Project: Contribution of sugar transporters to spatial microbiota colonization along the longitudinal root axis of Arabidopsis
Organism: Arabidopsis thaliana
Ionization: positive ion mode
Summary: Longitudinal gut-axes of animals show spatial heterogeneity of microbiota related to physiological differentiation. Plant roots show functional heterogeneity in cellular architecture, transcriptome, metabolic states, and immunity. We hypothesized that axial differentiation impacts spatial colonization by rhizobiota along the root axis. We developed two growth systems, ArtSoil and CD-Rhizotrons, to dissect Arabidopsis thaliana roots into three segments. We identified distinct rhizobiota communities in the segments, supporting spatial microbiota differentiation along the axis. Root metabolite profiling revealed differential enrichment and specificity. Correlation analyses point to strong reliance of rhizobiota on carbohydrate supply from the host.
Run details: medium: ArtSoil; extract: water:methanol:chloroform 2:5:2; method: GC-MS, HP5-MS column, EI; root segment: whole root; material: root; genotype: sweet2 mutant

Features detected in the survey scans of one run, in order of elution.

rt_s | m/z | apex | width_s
661 | 200.0 | 1.9e3 | 2
661 | 89.0 | 1.8e3 | 3
661 | 176.0 | 1.7e3 | 4
661 | 191.0 | 2.0e3 | 3
661 | 102.0 | 1.8e3 | 2
662 | 103.0 | 8.4e3 | 2
662 | 161.1 | 8.0e3 | 2
662 | 101.0 | 6.5e3 | 2
662 | 146.0 | 3.9e3 | 2
662 | 88.0 | 2.8e3 | 2
662 | 83.0 | 2.0e3 | 4
662 | 145.1 | 2.0e3 | 2
662 | 87.0 | 1.9e3 | 2
662 | 243.1 | 8.4e3 | 2
662 | 115.1 | 7.6e3 | 2
662 | 100.0 | 6.1e3 | 2
662 | 128.0 | 4.6e3 | 2
662 | 129.0 | 2.3e3 | 3
662 | 201.0 | 1.8e3 | 2
662 | 111.0 | 3.4e3 | 2
662 | 143.0 | 2.3e3 | 2
662 | 141.0 | 2.1e3 | 2
662 | 172.0 | 1.9e3 | 2
663 | 227.1 | 1.8e3 | 3
664 | 221.0 | 2.7e3 | 2
666 | 115.0 | 3.3e3 | 2
666 | 91.0 | 1.8e3 | 2
667 | 96.1 | 8.5e3 | 2
667 | 113.0 | 8.0e3 | 2
667 | 201.1 | 6.6e3 | 2
667 | 121.1 | 6.2e3 | 1
667 | 214.1 | 5.9e3 | 2
667 | 185.1 | 3.7e3 | 2
667 | 137.1 | 3.6e3 | 1
667 | 171.1 | 2.2e3 | 2
667 | 129.0 | 1.4e4 | 2
667 | 229.1 | 1.2e4 | 2
667 | 109.1 | 1.1e4 | 2
667 | 132.0 | 6.8e3 | 2
667 | 72.1 | 6.8e3 | 2
667 | 173.1 | 6.2e3 | 2
667 | 70.0 | 6.0e3 | 2
667 | 95.1 | 5.6e3 | 2
667 | 71.0 | 4.8e3 | 2
667 | 116.0 | 4.5e3 | 2
667 | 87.1 | 4.0e3 | 2
667 | 81.0 | 3.1e3 | 2
667 | 61.0 | 2.9e3 | 2
667 | 67.0 | 2.7e3 | 2
667 | 172.0 | 2.6e3 | 2
667 | 110.0 | 2.5e3 | 2
667 | 93.0 | 2.3e3 | 2
667 | 89.0 | 2.2e3 | 2
667 | 107.0 | 2.1e3 | 3
667 | 228.1 | 2.1e3 | 2
667 | 227.1 | 2.0e3 | 2
667 | 82.1 | 2.6e3 | 2
667 | 101.0 | 2.5e3 | 3
668 | 103.0 | 4.3e3 | 3
668 | 198.0 | 1.9e3 | 2
668 | 244.1 | 5.8e3 | 2
669 | 102.0 | 2.0e3 | 2
669 | 174.1 | 1.3e4 | 2
669 | 142.1 | 4.5e3 | 2
669 | 86.0 | 1.7e3 | 2
669 | 267.0 | 3.0e3 | 2
670 | 369.1 | 3.1e3 | 2
670 | 349.1 | 3.0e3 | 2
670 | 217.0 | 3.2e3 | 2
670 | 205.0 | 2.2e3 | 2
671 | 221.1 | 2.2e3 | 2
671 | 198.0 | 1.8e3 | 2
672 | 114.0 | 2.6e3 | 2
674 | 176.1 | 1.0e4 | 2
674 | 128.0 | 4.4e3 | 2
674 | 208.0 | 1.7e3 | 2
674 | 348.2 | 3.0e3 | 1
675 | 216.1 | 7.9e3 | 2
675 | 293.0 | 1.8e3 | 2
675 | 117.0 | 1.2e4 | 2
675 | 306.1 | 8.0e3 | 2
675 | 334.1 | 5.0e3 | 1
675 | 292.1 | 4.6e3 | 2
675 | 163.0 | 4.1e3 | 2
675 | 142.0 | 4.1e3 | 2
675 | 70.0 | 4.0e3 | 2
675 | 115.0 | 3.7e3 | 3
675 | 245.0 | 2.9e3 | 2
675 | 172.0 | 2.9e3 | 2
675 | 349.1 | 2.3e3 | 2
675 | 205.0 | 2.2e3 | 2
675 | 221.0 | 2.1e3 | 2
675 | 133.0 | 1.1e4 | 3
675 | 132.0 | 2.9e3 | 4
675 | 244.0 | 2.9e3 | 2
675 | 160.0 | 1.9e3 | 3
675 | 191.0 | 1.7e3 | 3
675 | 74.1 | 1.4e4 | 3
676 | 214.0 | 3.7e3 | 2
676 | 141.0 | 2.2e3 | 3
